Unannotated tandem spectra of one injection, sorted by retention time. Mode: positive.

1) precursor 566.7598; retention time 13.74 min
strong (>30%): 551.3650
medium (5-30%): 327.1805 341.3330 387.2430 463.4358
weak (<5%): 177.0930 221.0268 239.0600 269.1763 283.2660 309.1198 311.1672 312.8913 313.2515 342.2984 356.7748 357.2625 359.1441 382.2167 387.6846 388.2148 389.2719 419.2728 431.4608 435.2515 468.2487 469.1096 476.2186 480.3154 489.2088 507.3163 521.2987 525.0223 547.3060 548.3113 550.2227

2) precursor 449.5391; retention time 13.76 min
strong (>30%): 279.0955 307.1752 335.1912 405.3112 433.2579
medium (5-30%): 197.0326 237.9599 243.0219 271.0842 279.9281 308.1281 321.0694 337.0924 342.1156 361.2727 369.2768 370.3033 377.7718 381.2467 383.2410 387.2304 389.2963 391.2231 402.2815 406.0860 407.2532 413.2406 417.3656 428.7392 430.1211 431.2191 432.1694 432.3600 440.6929 441.2110 447.5185

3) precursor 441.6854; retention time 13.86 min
strong (>30%): 175.1610 186.9397 189.1835 233.1404 235.1717 285.2164 287.1970 309.1104 317.1200 324.2146 405.3732 423.3475
medium (5-30%): 145.0843 149.1690 173.1107 177.0507 179.1030 190.1155 215.0888 241.0842 245.1530 248.0220 265.1157 281.0533 285.3274 289.1926 299.1510 303.1364 321.1156 329.2534 341.2405 382.8093 393.7098 396.1469 401.1164 425.2412

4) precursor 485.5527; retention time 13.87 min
strong (>30%): 213.0533 216.0531 223.9908 229.0844 255.2014 357.2717 373.0808 425.3656 442.3297 450.4614 466.4645 467.3174 468.3730
medium (5-30%): 256.1426 257.0758 261.2094 271.2104 285.0679 324.0219 330.2717 344.9500 351.3033 372.2152 375.2093 394.4366 399.2218 403.2304 405.2366 421.1770 425.6753 426.4074 429.3656 439.3030 465.1346 468.0229 471.8969

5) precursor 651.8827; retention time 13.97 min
strong (>30%): 351.2620 377.2885 633.4406
medium (5-30%): 331.2911 333.2935 352.3391 359.3141 369.2794 378.3304 395.3279 396.2741 615.4081 634.4837
weak (<5%): 237.1785 263.1159 305.1756 305.3669 306.2971 309.2716 332.3307 334.1684 334.4088 335.3310 336.3457 353.2479 360.2794 361.2997 370.2389 371.3060 379.3794 387.3904 616.4551 632.4342 632.7416 633.7947 635.3635

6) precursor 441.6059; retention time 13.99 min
strong (>30%): 235.1042 258.2146 356.2103 394.1778 395.3299 422.1546 422.7178 423.3212 424.3409 425.2216
medium (5-30%): 147.1221 159.0979 185.1171 189.1028 191.1080 199.9652 231.1099 247.0491 252.9176 253.2762 261.0373 269.2307 300.1996 315.0608 331.2769 345.2056 346.2406 355.2887 366.1298 382.3791 383.0844 385.3249 396.2392 400.2580 405.3179 422.3138

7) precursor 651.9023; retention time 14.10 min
strong (>30%): 351.3253 377.2922 615.3481 633.4350
medium (5-30%): 331.2906 333.3285 352.2953 359.2571 369.2568 370.3506 378.2302 379.2525 395.2716 593.4503 616.4486 617.3154 634.4857
weak (<5%): 306.2635 309.2559 335.2737 353.4027 360.3202 382.0987 387.3261 395.6962 396.2256 397.2818 505.4357 592.5503 605.1835 609.4094 613.3103 614.3026 632.3708 635.0436 635.4071

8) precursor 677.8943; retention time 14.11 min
strong (>30%): 377.3244 659.4896
medium (5-30%): 331.2889 335.1978 359.2409 378.2774 379.3286 395.3486 396.3126 397.1819 641.4075 658.4823 660.4835
weak (<5%): 223.1159 263.2454 332.3839 335.3938 360.2903 394.8108 413.2358 420.3970 464.1302 505.3110 534.3033 553.1469 561.2094 591.2443 616.3036 619.3093 626.3970 630.9600 640.9830 642.4748 643.3445 659.7361 661.2286

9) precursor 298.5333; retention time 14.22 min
strong (>30%): 165.1202 255.0843 277.2086 278.1782
medium (5-30%): 145.1446 151.0846 170.9868 194.9537 238.1784 254.1787 276.0843
weak (<5%): 250.8235

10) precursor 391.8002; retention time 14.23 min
strong (>30%): 149.0031
medium (5-30%): 113.0389 150.0108 167.0166 279.0764
weak (<5%): 120.9701 150.9559 168.0448 259.9346 260.2462 260.7701 260.9705 261.1476 278.1652 280.1384 281.1412

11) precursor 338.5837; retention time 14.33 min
strong (>30%): 303.2847 321.2936
medium (5-30%): 135.1354 149.1178 163.1656 177.1799 191.1976 205.1767 226.1725 240.2318 304.2771 322.2645
weak (<5%): 111.1290 114.0887 121.1493 123.1544 125.1642 139.1128 142.1222 151.1175 153.1324 156.1104 170.1881 179.1826 184.1027 195.1128 198.1425 207.2001 209.1863 219.1255 223.1822 233.2244 247.2304 254.1733 268.2175 282.2780

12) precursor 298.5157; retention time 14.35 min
strong (>30%): 149.1169 170.1469 174.0842 226.2095 241.0849 261.2054 279.1510 280.3192
medium (5-30%): 135.0521 150.0846 177.0824 219.0219 237.1464 270.2718 296.3643
weak (<5%): 107.0187 184.2299 251.0421

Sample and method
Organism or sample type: Fungi
Instrument: amaZon X
Preparation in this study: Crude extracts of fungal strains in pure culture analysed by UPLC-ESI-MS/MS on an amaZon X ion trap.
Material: crude extract of pure fungal culture
Method: UPLC-ESI-MS/MS, amaZon X
Setting: root endosphere isolate
Title: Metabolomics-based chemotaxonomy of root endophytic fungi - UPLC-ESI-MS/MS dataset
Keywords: Endophytes, Fungi
